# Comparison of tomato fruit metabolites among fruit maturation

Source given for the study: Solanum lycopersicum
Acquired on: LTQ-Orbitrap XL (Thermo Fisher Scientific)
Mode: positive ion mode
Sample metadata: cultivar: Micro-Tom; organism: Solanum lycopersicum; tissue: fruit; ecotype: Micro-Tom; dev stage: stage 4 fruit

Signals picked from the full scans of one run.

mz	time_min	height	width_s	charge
132.113	1.59	4.4e4	14	-
470.153	1.59	4.3e4	6	-
514.050	1.59	3.9e4	8	-
561.215	1.61	7.8e4	5	-
577.853	1.61	5.3e4	7	-
595.222	1.61	5.2e4	5	-
242.982	1.61	3.8e4	47	-
194.085	1.63	1.5e5	11	-
370.153	1.63	1.4e5	8	1
356.137	1.63	1.0e5	7	-
633.168	1.63	9.0e4	6	-
384.223	1.63	8.9e4	17	-
327.324	1.63	7.2e4	8	-
414.176	1.65	2.3e5	15	1
378.081	1.65	7.1e4	11	-
198.849	1.65	6.0e4	7	-
191.103	1.65	4.3e4	11	-
268.109	1.67	3.1e5	11	1
268.116	1.67	1.1e5	10	-
187.155	1.69	1.2e5	9	-
368.155	1.69	5.8e4	9	-
390.212	1.69	5.1e4	10	-
203.175	1.69	3.9e4	8	-
154.050	1.71	7.0e4	8	-
551.196	1.71	7.0e4	10	-
190.071	1.73	2.4e5	9	1
233.113	1.73	1.0e5	9	-
172.060	1.73	5.2e4	10	-
302.087	1.73	3.9e4	11	-
198.097	1.75	2.9e5	47	-
229.155	1.75	1.9e5	14	1
286.092	1.75	1.4e5	10	-
385.092	1.75	5.3e4	41	-
167.136	1.75	5.2e4	10	-
327.333	1.75	4.8e4	27	-
311.134	1.75	4.1e4	15	-
270.155	1.78	3.1e5	10	1
322.055	1.78	6.1e4	12	-
149.081	1.78	5.4e4	15	-
291.084	1.78	4.8e4	11	-
512.197	1.80	2.4e5	11	1
567.191	1.80	1.6e5	8	1
328.160	1.80	1.5e5	12	1
439.145	1.80	8.0e4	12	-
267.097	1.80	7.4e4	10	-
171.065	1.80	5.3e4	15	-
200.044	1.80	4.7e4	20	-
322.107	1.83	2.0e5	12	-
456.171	1.83	7.0e4	11	-
285.096	1.83	6.9e4	12	-
460.194	1.83	6.6e4	11	-
778.263	1.83	4.6e4	8	-
680.225	1.83	4.1e4	11	-
168.088	1.85	9.0e4	11	-
383.145	1.88	1.2e5	11	1
360.129	1.88	7.8e4	16	1
151.097	1.88	4.2e4	64	-
234.097	1.88	3.8e4	16	-
378.139	1.91	5.5e4	17	-
302.069	1.91	4.1e4	14	-
322.150	1.93	3.0e5	15	1
614.229	1.93	1.1e5	14	1
186.522	1.93	5.2e4	12	-
315.048	1.96	3.2e5	14	1
299.074	1.96	1.1e5	14	-
301.050	1.96	6.3e4	14	-
248.055	1.96	4.6e4	12	-
282.155	1.96	4.2e4	31	-
294.118	1.99	1.4e5	14	-
364.197	1.99	1.2e5	10	1
178.536	1.99	4.2e4	17	-
330.003	1.99	3.8e4	14	-
174.076	2.02	5.1e4	20	-
473.105	2.02	4.1e4	15	-
346.113	2.02	4.1e4	14	-
206.102	2.05	1.1e5	16	-
119.070	2.05	4.7e4	15	-
281.123	2.05	3.9e4	18	-
325.113	2.08	2.6e5	21	1
348.129	2.08	2.1e5	15	1
184.060	2.08	1.4e5	16	-
199.096	2.08	1.1e5	13	-
379.160	2.08	5.2e4	18	-
180.087	2.11	2.7e5	94	1
464.158	2.11	6.1e4	15	-
181.086	2.11	4.2e4	22	-
195.088	2.15	3.3e5	86	-
354.122	2.15	7.3e4	20	-
151.039	2.15	5.7e4	77	-
198.848	2.15	5.7e4	31	-
217.107	2.15	5.4e4	18	-
140.034	2.15	4.3e4	15	-
225.080	2.21	7.5e4	25	-
380.149	2.24	4.2e4	29	-
304.139	2.27	9.7e4	19	-
154.050	2.27	4.5e4	14	-
189.039	2.32	2.3e5	21	1
151.075	2.32	1.4e5	15	-
314.144	2.32	1.4e5	21	1
245.006	2.32	8.7e4	20	-
107.049	2.32	6.1e4	15	-
259.129	2.32	4.2e4	15	-
297.118	2.32	4.1e4	21	-
342.139	2.35	2.3e5	18	1
168.102	2.35	1.5e5	15	-
277.013	2.35	5.9e4	20	-
229.032	2.35	4.4e4	16	-
161.044	2.38	1.6e5	23	-
501.208	2.38	6.7e4	14	-
411.071	2.38	4.5e4	25	-
538.127	2.40	7.5e4	18	1
198.851	2.40	4.7e4	9	-
306.975	2.40	4.6e4	19	-
143.034	2.43	1.6e5	33	-
286.092	2.43	1.0e5	14	1
383.145	2.45	1.6e5	17	1
361.149	2.48	4.0e4	17	-
457.218	2.50	6.6e4	15	-
396.186	2.50	6.1e4	18	-
175.087	2.55	5.6e4	12	-
208.100	2.55	5.3e4	18	-
555.255	2.55	4.8e4	14	-
225.087	2.58	4.5e4	23	-
191.082	2.60	9.3e4	14	-
190.107	2.60	8.5e4	25	-
353.197	2.60	6.7e4	9	-
581.234	2.60	6.6e4	14	-
519.218	2.60	5.5e4	17	-
567.379	2.60	3.8e4	15	-
185.165	2.62	3.0e5	16	2
145.050	2.62	2.1e5	5	-
369.322	2.62	1.5e5	17	1
482.187	2.62	1.2e5	20	1
176.160	2.62	4.3e4	10	-
366.202	2.64	4.4e4	13	-
327.347	2.64	4.2e4	19	-
518.236	2.66	4.0e4	17	-
176.652	2.68	5.6e4	13	-
166.079	2.70	9.7e4	14	-
250.039	2.70	6.1e4	18	-
166.073	2.70	4.9e4	13	-
327.337	2.70	4.5e4	10	-
166.103	2.70	4.2e4	17	-
422.166	2.72	2.7e5	23	1
166.074	2.72	7.7e4	11	-
166.098	2.72	5.9e4	14	-
432.223	2.72	5.9e4	14	-
198.850	2.72	5.0e4	16	-
630.239	2.72	4.2e4	13	-
346.150	2.72	4.2e4	16	-
148.076	2.72	3.8e4	16	-
149.060	2.74	1.9e5	13	1
570.218	2.74	1.7e5	12	1
166.097	2.74	8.9e4	11	-
103.054	2.74	7.6e4	16	-
446.202	2.74	4.9e4	19	-
331.165	2.77	5.9e4	14	-
186.173	2.77	5.8e4	55	-
508.202	2.79	8.6e4	16	1
266.011	2.79	4.9e4	18	-
342.141	2.81	2.5e5	19	1
131.049	2.81	7.6e4	15	-
468.186	2.81	4.5e4	14	-
166.081	2.84	1.3e5	14	2
369.693	2.84	5.1e4	14	2
626.279	2.84	3.9e4	448	-
382.186	2.86	8.2e4	14	1
129.127	2.86	4.3e4	281	-
209.092	2.86	3.9e4	23	-
209.128	2.91	1.7e5	17	1
198.852	2.91	4.6e4	44	-
111.044	2.94	2.9e5	5	-
427.378	2.94	3.8e4	214	-
158.003	2.96	2.5e5	364	-
234.134	2.96	9.8e4	18	-
138.091	2.96	6.5e4	17	-
320.134	2.96	5.8e4	15	-
298.115	2.96	4.0e4	28	-
374.108	2.96	3.9e4	22	-
111.080	2.96	3.9e4	174	-
177.034	2.99	1.3e5	256	-
262.165	2.99	7.9e4	20	-
134.987	2.99	6.8e4	161	-
198.853	2.99	4.7e4	37	-
220.039	2.99	4.2e4	138	-
153.091	2.99	3.8e4	204	-
169.086	3.02	1.5e5	542	-
199.096	3.02	1.0e5	18	-
109.028	3.02	7.9e4	33	-
139.075	3.11	3.8e4	307	-
195.088	3.15	3.6e5	78	1
194.081	3.15	9.4e4	36	-
282.021	3.15	8.1e4	36	-
370.153	3.15	6.1e4	22	-
102.055	3.15	3.8e4	35	-
284.018	3.18	7.7e4	13	-
126.055	3.18	4.0e4	15	-
132.102	3.21	2.6e5	27	1
322.113	3.21	5.8e4	17	-
131.034	3.21	5.1e4	36	-
118.086	3.21	4.3e4	29	-
235.175	3.21	3.9e4	23	-
131.070	3.24	7.8e4	30	-
390.139	3.24	7.0e4	27	-
310.150	3.27	3.4e5	23	1
113.060	3.27	1.5e5	28	-
130.050	3.27	9.3e4	60	-
293.123	3.31	7.3e4	23	-
130.526	3.34	7.4e4	66	-
203.139	3.34	4.0e4	15	-
145.050	3.37	2.8e5	60	-
180.087	3.37	2.8e5	60	1
325.149	3.37	4.4e4	14	-
138.055	3.37	4.2e4	38	-
385.092	3.37	4.0e4	52	-
176.652	3.37	4.0e4	31	-
204.087	3.44	5.8e4	58	-
223.118	3.44	5.3e4	50	-
198.097	3.47	3.2e5	60	-
163.060	3.47	2.3e5	58	-
380.149	3.47	2.3e5	29	1
189.106	3.47	6.0e4	21	-
327.361	3.47	4.3e4	19	-
265.023	3.50	7.7e4	85	-
251.034	3.50	6.2e4	152	-
280.995	3.53	6.7e4	152	-
123.080	3.56	9.5e4	1126	-
362.217	3.60	4.0e4	273	-
146.118	3.63	9.1e4	19	-
227.103	3.66	5.1e4	21	-
354.176	3.66	4.4e4	27	-
204.027	3.73	4.4e4	166	-
359.104	3.79	2.5e5	33	1
122.126	3.79	8.2e4	274	-
203.118	3.79	6.5e4	19	-
215.128	3.82	4.7e4	472	-
155.107	3.85	7.4e4	353	-
220.118	3.92	1.3e5	27	1
158.118	3.95	1.5e5	23	1
113.964	4.05	4.6e4	414	-
125.986	4.08	1.5e5	177	-
187.097	4.08	7.1e4	329	-
124.015	4.08	6.0e4	370	-
232.154	4.08	4.3e4	205	-
122.096	4.12	2.5e5	18	1
141.959	4.12	2.4e5	368	-
105.070	4.12	1.1e5	18	-
113.132	4.15	6.7e4	415	-
204.123	4.15	5.4e4	266	-
232.980	4.15	4.0e4	115	-
182.985	4.18	1.4e5	423	-
171.102	4.18	7.9e4	431	-
280.049	4.18	5.7e4	19	-
436.342	4.18	5.0e4	207	-
235.185	4.21	4.9e4	8	-
181.086	4.24	6.0e4	21	-
132.102	4.31	1.4e5	21	-
198.856	4.31	4.3e4	14	-
145.050	4.37	3.1e5	8	-
151.039	4.37	4.9e4	27	-
113.023	4.41	5.8e4	31	-
392.288	4.41	4.8e4	618	-
242.085	4.41	4.7e4	19	-
198.097	4.44	3.0e5	53	1
180.087	4.44	2.8e5	83	1
163.060	4.44	2.6e5	47	1
166.086	4.44	9.5e4	27	-
223.118	4.44	6.4e4	27	-
131.034	4.44	5.2e4	35	-
123.055	4.44	4.4e4	65	-
244.238	4.57	6.4e4	16	-
542.201	4.63	5.2e4	18	1
278.160	4.67	3.8e4	200	-
291.107	4.70	2.7e5	25	1
440.176	4.70	6.7e4	25	1
368.155	4.70	5.1e4	18	-
129.055	4.73	2.1e5	25	1
336.165	4.73	6.4e4	29	-
391.284	4.80	1.8e5	974	-
382.153	4.86	5.7e4	24	-
239.139	4.90	1.2e5	18	-
480.171	4.90	9.4e4	24	1
394.164	4.90	6.2e4	25	-
318.155	4.93	2.5e5	24	1
248.149	5.06	2.8e5	27	1
187.181	5.06	5.7e4	20	2
173.081	5.06	3.8e4	47	-
452.176	5.09	2.2e5	22	1
370.171	5.09	1.3e5	22	1
191.091	5.12	4.2e4	24	-
469.145	5.16	1.8e5	18	1
262.128	5.16	1.6e5	23	1
198.854	5.26	4.9e4	14	-
160.133	5.26	3.8e4	15	-
135.102	5.29	6.1e4	17	-
435.082	5.29	4.0e4	19	-
404.153	5.32	4.1e4	15	-
421.134	5.35	4.1e4	19	-
342.176	5.38	7.0e4	15	1
155.003	5.38	6.2e4	363	-
202.144	5.38	4.1e4	21	-
410.202	5.45	5.6e4	11	-
1146.754	5.45	4.3e4	140	-
360.132	5.48	1.9e5	20	1
181.053	5.48	4.1e4	19	-
198.097	5.51	1.8e5	50	-
332.134	5.54	1.8e5	18	1
343.106	5.54	4.8e4	22	-
158.081	5.57	1.3e5	22	-
236.059	5.57	1.1e5	20	-
117.091	5.57	3.8e4	18	-
312.130	5.60	8.8e4	18	-
186.076	5.63	1.2e5	22	-
133.086	5.66	1.8e5	23	-
115.075	5.66	1.1e5	27	-
176.107	5.66	6.1e4	16	-
325.113	5.66	5.5e4	20	-
248.186	5.66	4.4e4	39	-
412.121	5.66	4.0e4	20	-
295.139	5.68	1.1e5	21	1
281.159	5.68	4.6e4	29	-
198.848	5.71	4.5e4	14	-
195.088	5.74	3.3e5	64	-
143.107	5.74	5.9e4	16	-
327.359	5.77	4.2e4	25	-
384.115	5.84	6.8e4	16	-
370.171	5.90	2.6e5	25	1
371.316	5.90	7.0e4	914	-
304.139	5.90	5.9e4	20	-
269.102	5.90	4.7e4	20	-
445.104	5.93	7.4e4	18	-
288.180	5.93	5.8e4	26	-
235.118	5.93	4.1e4	18	-
191.091	5.96	4.8e4	15	-
298.176	5.96	3.8e4	16	-
466.192	5.99	1.1e5	20	1
156.654	5.99	6.4e4	12	-
165.167	6.02	5.4e4	19	-
217.107	6.02	5.2e4	23	-
205.100	6.12	8.9e4	7	-
235.185	6.12	5.4e4	9	-
103.112	6.17	3.3e5	13	-
499.228	6.17	3.9e4	11	-
513.208	6.24	4.6e4	16	-
146.060	6.26	1.2e5	19	-
206.094	6.26	7.1e4	17	-
198.849	6.26	4.8e4	16	-
305.022	6.26	4.1e4	19	-
159.092	6.29	5.2e4	16	-
144.081	6.29	3.9e4	14	-
409.187	6.31	2.9e5	16	1
641.271	6.31	4.5e4	256	-
567.182	6.31	3.8e4	17	-
205.101	6.33	2.2e5	14	-
180.102	6.33	1.2e5	25	-
188.074	6.33	1.2e5	13	-
188.067	6.33	9.8e4	9	1
546.245	6.33	7.1e4	16	-
342.155	6.33	5.4e4	25	-
883.298	6.36	1.4e5	10	1
205.104	6.36	5.3e4	19	-
696.235	6.38	2.7e5	12	1
517.155	6.38	2.1e5	14	1
522.182	6.40	6.6e4	14	1
195.088	6.43	2.7e5	12	-
185.165	6.43	7.4e4	16	-
416.213	6.46	1.0e5	31	1
204.159	6.46	9.9e4	17	-
312.165	6.60	4.0e4	14	-
267.170	6.63	3.6e5	18	1
346.132	6.63	1.2e5	23	1
148.141	6.66	1.6e5	14	-
145.050	6.69	3.5e5	43	-
329.327	6.69	2.7e5	14	1
394.164	6.69	2.3e5	21	1
218.102	6.69	5.5e4	19	-
115.039	6.69	5.1e4	25	-
385.092	6.69	4.6e4	12	-
325.113	6.69	4.1e4	7	-
231.050	6.69	4.0e4	14	-
293.150	6.72	3.2e5	18	1
326.145	6.72	2.5e5	23	1
291.107	6.72	4.8e4	16	-
103.112	6.78	3.6e5	177	-
286.122	6.78	6.8e4	18	-
198.849	6.78	4.7e4	30	-
252.171	6.81	1.0e5	16	1
263.113	6.81	3.8e4	13	-
195.088	6.84	3.1e5	45	-
525.145	6.90	2.5e5	14	1
388.106	6.90	3.8e4	24	-
355.102	6.96	1.4e5	20	1
427.207	6.96	1.0e5	13	1
163.039	6.96	9.4e4	20	-
506.187	6.96	8.0e4	15	-
277.093	6.96	5.1e4	16	-
248.186	7.02	1.7e5	18	1
517.155	7.02	1.3e5	42	-
384.188	7.02	5.1e4	15	-
198.846	7.05	4.5e4	13	-
